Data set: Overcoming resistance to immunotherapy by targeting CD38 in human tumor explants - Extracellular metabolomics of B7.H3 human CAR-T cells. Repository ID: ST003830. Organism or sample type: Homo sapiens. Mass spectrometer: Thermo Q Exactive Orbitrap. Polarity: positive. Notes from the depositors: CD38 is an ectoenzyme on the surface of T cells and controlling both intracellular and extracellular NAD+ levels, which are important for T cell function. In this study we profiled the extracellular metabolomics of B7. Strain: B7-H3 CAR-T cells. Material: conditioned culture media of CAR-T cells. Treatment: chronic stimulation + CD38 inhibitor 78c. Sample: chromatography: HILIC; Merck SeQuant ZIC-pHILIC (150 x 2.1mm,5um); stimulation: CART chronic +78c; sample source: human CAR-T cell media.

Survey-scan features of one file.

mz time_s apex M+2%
124.087 432 3.5e7 -
122.084 432 5.4e6 -
139.050 432 4.7e6 -
118.086 433 5.3e8 -
119.090 433 3.0e7 -
124.100 433 2.3e7 -
77.091 433 5.1e6 -
182.048 433 4.2e6 -
72.081 434 8.4e7 -
157.061 434 5.2e6 -
116.071 435 9.1e8 -
120.066 435 8.3e7 -
217.082 435 1.6e7 -
118.082 435 4.1e6 -
278.123 437 1.1e8 2
260.113 437 3.5e7 1
116.066 439 8.3e6 -
102.055 439 6.7e6 -
116.066 441 1.4e7 -
70.065 442 3.7e7 -
116.071 443 1.7e9 -
158.093 443 1.8e7 -
117.068 443 5.9e6 -
122.085 445 8.1e7 -
203.139 445 6.5e6 -
116.074 446 9.0e6 -
102.055 446 4.0e6 -
116.067 447 1.1e7 -
116.076 447 4.3e6 -
116.038 447 3.9e6 -
70.065 449 3.8e7 -
247.093 453 1.2e7 -
189.124 453 7.2e6 -
145.100 454 5.7e6 -
104.071 455 4.2e6 -
123.044 457 5.1e7 1
122.081 457 3.0e7 -
256.093 457 1.1e7 -
121.065 457 4.3e6 -
182.081 458 4.7e8 -
136.076 458 1.3e8 -
165.055 458 1.1e8 1
192.109 458 4.0e7 -
119.049 458 2.7e7 -
147.044 458 2.5e7 -
229.155 458 1.4e7 -
174.085 458 7.5e6 -
118.065 458 7.2e6 -
245.066 458 5.1e6 -
170.093 460 1.2e8 -
575.130 460 2.2e7 13
263.076 460 1.6e7 -
145.100 460 8.7e6 -
104.071 460 4.3e6 -
133.061 462 5.1e6 -
146.081 463 2.9e7 -
128.071 463 4.8e6 -
189.087 464 5.2e6 -
137.079 465 7.3e6 -
104.071 465 4.3e6 -
118.086 466 1.5e7 -
115.050 466 4.3e6 -
144.102 468 3.9e6 -
162.113 471 4.4e8 1
344.134 471 4.1e7 3
326.123 471 1.0e7 -
160.133 471 1.0e7 5
263.124 472 8.1e6 -
219.098 472 6.6e6 -
146.118 473 3.0e7 -
104.071 475 5.7e6 -
233.113 476 5.8e6 -
144.102 477 2.0e7 -
217.082 477 5.7e6 -
118.086 478 1.2e7 -
134.081 478 4.4e6 -
234.077 479 4.5e6 -
391.102 481 3.4e7 3
203.053 481 1.1e7 -
390.106 481 8.8e6 -
407.076 481 7.4e6 5
276.144 481 3.9e6 -
175.108 483 1.7e8 1
386.146 483 1.6e7 3
171.113 483 6.3e6 -
180.087 483 6.2e6 -
147.022 483 3.9e6 -
279.101 484 5.1e6 -
274.103 485 9.8e6 -
74.097 486 4.0e6 -
104.071 487 2.3e7 -
148.097 487 1.7e7 -
130.086 487 4.1e6 -
306.058 489 3.8e7 8
166.053 491 7.5e7 -
204.098 491 4.4e6 -
229.082 492 5.5e6 -
256.082 492 5.3e6 -
249.108 495 3.3e7 1
328.106 495 1.5e7 5
311.037 495 7.1e6 8
202.082 496 1.0e7 -
419.164 496 6.0e6 3
166.053 499 2.2e8 5
149.027 499 2.4e7 5
274.092 500 2.2e7 2
314.085 500 1.1e7 -
188.035 500 8.5e6 4
172.067 501 5.1e6 -
247.129 502 7.4e6 -
229.130 504 4.8e7 1
214.071 508 1.4e7 -
168.077 508 1.2e7 -
203.066 508 8.9e6 -
187.072 508 7.6e6 -
174.088 509 5.8e7 -
90.055 509 4.7e6 -
205.068 510 2.0e7 -
259.092 510 9.4e6 -
132.066 510 5.6e6 -
247.140 511 4.6e7 1
229.118 511 1.7e7 1
260.070 511 5.8e6 5
244.082 513 4.8e7 1
217.082 513 1.2e7 -
104.071 513 7.2e6 -
194.103 514 7.5e7 1
148.097 514 9.6e6 -
212.095 515 7.6e7 5
176.092 515 3.8e7 1
235.093 515 5.2e6 -
282.118 516 4.7e7 2
264.108 516 2.4e7 -
342.120 516 8.3e6 -
203.053 516 6.7e6 -
205.119 516 5.2e6 -
104.107 517 6.4e7 -
386.147 519 2.7e7 3
302.071 519 1.2e7 3
219.098 519 9.5e6 -
385.150 519 6.6e6 -
319.077 519 5.3e6 -
202.035 521 4.4e6 -
276.108 521 4.2e6 -
104.107 522 3.2e8 -
294.118 522 1.2e7 2
122.071 522 4.3e6 -
158.118 525 6.4e6 -
198.097 527 1.1e7 -
444.057 527 4.5e6 -
264.054 527 4.4e6 -
156.077 529 6.9e8 -
104.110 529 1.0e7 -
90.055 529 9.6e6 -
104.111 529 6.3e6 -
501.055 529 4.2e6 -
132.066 530 3.3e8 -
102.055 530 2.3e7 -
292.156 530 6.9e6 -
104.107 531 9.6e8 -
114.055 531 1.4e7 -
157.074 531 9.4e6 -
709.073 531 8.2e6 -
120.066 532 1.9e8 -
713.067 532 1.8e7 83
74.060 532 1.5e7 -
130.050 532 1.2e7 11
717.061 532 9.7e6 42
125.076 532 7.9e6 -
338.050 532 6.1e6 -
446.054 532 5.4e6 -
156.077 533 1.1e9 -
110.071 533 1.7e8 -
165.088 533 8.5e7 -
118.079 533 1.6e7 -
711.070 533 1.5e7 -
114.066 533 8.4e6 -
132.061 533 7.5e6 -
499.058 533 5.3e6 -
497.061 533 4.1e6 -
442.167 533 4.0e6 -
164.085 533 3.9e6 -
258.110 534 5.6e8 1
129.066 534 2.2e7 -
178.059 534 1.2e7 -
111.055 534 6.2e6 -
340.047 534 3.8e6 -
132.077 535 1.1e9 -
133.080 535 4.5e7 -
122.071 535 3.0e7 -
144.048 535 1.2e7 -
133.074 535 1.1e7 -
157.074 535 9.6e6 -
139.098 535 5.6e6 -
132.066 537 1.2e9 1
265.112 537 7.9e7 4
86.060 537 4.2e7 -
114.055 537 2.2e7 -
441.163 537 1.8e7 -
446.160 537 7.0e6 -
